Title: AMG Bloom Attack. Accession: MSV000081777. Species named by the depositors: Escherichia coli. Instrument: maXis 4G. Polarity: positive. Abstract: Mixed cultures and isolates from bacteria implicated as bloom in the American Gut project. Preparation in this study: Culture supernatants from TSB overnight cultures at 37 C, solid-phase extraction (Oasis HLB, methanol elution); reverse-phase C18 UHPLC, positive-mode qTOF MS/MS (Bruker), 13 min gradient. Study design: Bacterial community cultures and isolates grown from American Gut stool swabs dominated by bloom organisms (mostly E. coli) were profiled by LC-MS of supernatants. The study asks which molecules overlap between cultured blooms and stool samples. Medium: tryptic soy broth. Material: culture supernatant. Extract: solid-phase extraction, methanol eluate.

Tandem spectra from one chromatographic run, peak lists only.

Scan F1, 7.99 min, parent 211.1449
# peak_mz	rel. int. %
86.0972	27
96.9196	9
114.0921	29
138.1238	15
150.1292	10
151.9888	10
183.1507	31
200.9236	13
211.1463	100

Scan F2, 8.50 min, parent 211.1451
# peak_mz	rel. int. %
86.0934	7
135.0799	8
138.1277	8
154.0745	16
164.1082	7
169.1354	5
170.1912	13
183.1483	19
211.1467	100

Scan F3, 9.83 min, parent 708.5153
# peak_mz	rel. int. %
251.0470	5
327.0784	16
328.0859	4
383.1417	12
384.1451	4
439.2041	24
440.2096	8
495.2693	33
496.2690	12
497.2723	2
551.3294	8
552.3379	3
607.3906	23
608.3946	12
663.4557	100
664.4603	41
665.4641	12
708.5142	6

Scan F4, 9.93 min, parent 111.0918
# peak_mz	rel. int. %
97.0089	34
111.0913	100

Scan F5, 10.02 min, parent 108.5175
# peak_mz	rel. int. %
77.9984	11
86.1060	8
87.0048	100
88.0060	32
89.9516	6
95.9509	3
96.0078	53
97.0106	55
98.0127	21
99.0010	5
99.9450	3
105.0152	8
106.0153	51

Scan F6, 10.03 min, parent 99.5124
# peak_mz	rel. int. %
79.0182	2
83.9983	2
87.0034	10
87.9322	3
88.0044	31
88.1028	2
89.0017	3
92.9438	2
96.0090	5
97.0095	100
98.0069	20

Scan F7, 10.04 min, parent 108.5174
# peak_mz	rel. int. %
77.9987	14
78.9977	10
85.9916	3
86.0075	7
87.0041	86
88.0040	5
88.9901	3
90.9478	5
95.0117	16
96.0094	100
97.0100	29
98.0142	8
99.0134	5
99.9363	3
100.9454	4
104.0155	4
105.0156	25
106.0148	18

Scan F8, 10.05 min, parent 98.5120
# peak_mz	rel. int. %
74.9344	2
78.0008	2
86.0073	6
87.0041	80
88.0063	5
90.9437	3
95.0131	2
95.0436	3
96.0087	100
97.0086	23

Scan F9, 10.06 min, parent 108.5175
# peak_mz	rel. int. %
77.9991	12
78.9993	3
85.9983	2
87.0034	80
95.0135	10
96.0093	100
97.0111	6
98.0125	3
99.0038	3
105.0147	23
106.0147	5

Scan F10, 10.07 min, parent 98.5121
# peak_mz	rel. int. %
77.9988	2
86.0067	3
86.9765	4
87.0046	100
88.0046	4
88.0260	2
90.9474	6
96.0091	66
97.0096	17

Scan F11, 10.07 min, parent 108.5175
# peak_mz	rel. int. %
77.0019	2
77.9980	10
86.0045	7
87.0044	100
95.0082	7
96.0087	94
99.0142	7
105.0154	15
107.0173	2

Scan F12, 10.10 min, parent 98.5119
# peak_mz	rel. int. %
76.9995	2
86.0058	3
87.0043	75
88.0060	3
88.0227	2
90.9471	3
95.0116	2
96.0090	100
97.0073	5

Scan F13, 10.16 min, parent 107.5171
# peak_mz	rel. int. %
77.0011	15
86.0061	77
86.1084	5
87.0032	100
88.9330	12
90.9475	14
93.0215	14
94.9923	19
95.0109	96
96.0096	56

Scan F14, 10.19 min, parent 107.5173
# peak_mz	rel. int. %
77.9983	17
86.0059	64
87.0041	88
95.0084	100
96.0085	87
97.9608	20
98.0108	43
100.9512	10

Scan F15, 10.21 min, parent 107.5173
# peak_mz	rel. int. %
77.0002	7
78.0044	11
86.0075	100
87.0044	58
88.9291	7
89.9525	6
92.0038	9
94.9877	10
95.0109	80
96.0083	50
99.9494	6
104.0163	6

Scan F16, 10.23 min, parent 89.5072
# peak_mz	rel. int. %
77.9990	7
86.0063	4
87.0039	100

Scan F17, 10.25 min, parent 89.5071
# peak_mz	rel. int. %
77.9988	5
86.0067	6
87.0039	100

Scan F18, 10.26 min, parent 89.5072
# peak_mz	rel. int. %
77.9970	4
86.0074	4
87.0042	100

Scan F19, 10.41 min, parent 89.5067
# peak_mz	rel. int. %
78.0014	8
86.0067	6
87.0043	100

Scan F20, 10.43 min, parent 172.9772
# peak_mz	rel. int. %
90.9013	21
90.9466	13
103.9548	15
107.9509	25
108.9917	16
113.9355	15
116.9770	14
122.0203	17
125.9635	23
126.9928	13
129.0467	14
130.9327	15
130.9639	30
136.9329	15
143.9759	16
148.9778	100
149.9423	23
150.0105	28

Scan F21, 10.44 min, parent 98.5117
# peak_mz	rel. int. %
77.9979	8
82.9971	5
87.0038	100
90.9466	18
95.0129	5
96.0081	87
97.0098	7

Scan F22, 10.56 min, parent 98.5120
# peak_mz	rel. int. %
77.9995	37
87.0029	100
88.0016	9
96.0087	12

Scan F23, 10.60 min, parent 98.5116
# peak_mz	rel. int. %
82.9964	4
86.0050	3
87.0035	50
88.9501	3
96.0086	100

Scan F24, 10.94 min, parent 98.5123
# peak_mz	rel. int. %
87.0044	100
90.0060	11
90.9476	5
96.0089	38

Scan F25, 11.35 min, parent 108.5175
# peak_mz	rel. int. %
76.9979	7
80.0481	9
87.0032	77
88.9458	4
95.0153	16
96.0101	100
98.0120	7
99.0110	6
105.0153	18

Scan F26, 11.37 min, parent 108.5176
# peak_mz	rel. int. %
86.0056	6
87.0034	71
90.9440	4
95.0092	12
96.0098	100
99.0166	8
99.9471	5
105.0155	15

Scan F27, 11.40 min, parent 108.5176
# peak_mz	rel. int. %
86.0074	8
87.0041	100
87.0855	8
89.9361	6
95.0093	11
96.0094	24
98.0147	8
105.0201	7

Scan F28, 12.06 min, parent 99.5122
# peak_mz	rel. int. %
74.9379	3
88.0046	19
89.0024	5
91.9417	5
93.0364	2
96.0043	6
97.0089	100
98.0032	6

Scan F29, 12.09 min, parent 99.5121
# peak_mz	rel. int. %
88.0050	67
96.0088	11
97.0092	100
98.0060	11

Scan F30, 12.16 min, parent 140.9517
# peak_mz	rel. int. %
100.9511	15
115.9616	11
116.9698	5
117.9596	8
118.9339	8
126.9706	12
131.9516	17
133.9648	10
137.9000	11
140.9515	100

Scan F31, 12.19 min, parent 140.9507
# peak_mz	rel. int. %
84.0453	11
112.9650	8
116.9718	13
120.9559	10
123.0527	10
125.9808	8
128.9520	14
130.9422	5
131.9483	8
140.9485	100

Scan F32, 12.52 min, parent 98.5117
# peak_mz	rel. int. %
86.0032	10
87.0042	55
90.9464	7
96.0089	100

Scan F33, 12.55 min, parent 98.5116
# peak_mz	rel. int. %
77.9953	5
80.0137	4
87.0040	86
87.0781	2
88.0051	4
90.9473	12
91.9493	4
94.0134	3
95.0105	16
96.0094	100

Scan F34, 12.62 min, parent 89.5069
# peak_mz	rel. int. %
86.0016	4
87.0040	100
87.1046	4
87.5022	3

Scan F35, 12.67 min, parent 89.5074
# peak_mz	rel. int. %
78.0006	5
87.0035	100

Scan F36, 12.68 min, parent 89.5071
# peak_mz	rel. int. %
77.9972	2
82.9935	3
86.0094	4
87.0041	100
87.1119	3
88.0069	3

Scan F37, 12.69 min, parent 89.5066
# peak_mz	rel. int. %
77.9998	7
86.0062	4
87.0042	100

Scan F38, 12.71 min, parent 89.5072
# peak_mz	rel. int. %
77.9990	9
86.0058	5
87.0033	100
87.0930	5

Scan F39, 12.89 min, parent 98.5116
# peak_mz	rel. int. %
77.9992	8
86.0055	13
87.0043	100
90.9452	7
96.0073	65
97.0094	17

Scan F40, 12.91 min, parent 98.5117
# peak_mz	rel. int. %
87.0038	100
96.0097	59
97.0010	14

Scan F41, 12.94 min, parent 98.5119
# peak_mz	rel. int. %
86.0068	6
87.0040	63
91.1412	7
96.0091	100
96.4571	4
98.5106	30

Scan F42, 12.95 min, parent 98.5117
# peak_mz	rel. int. %
87.0039	100
87.0486	5
88.9464	8
96.0088	76
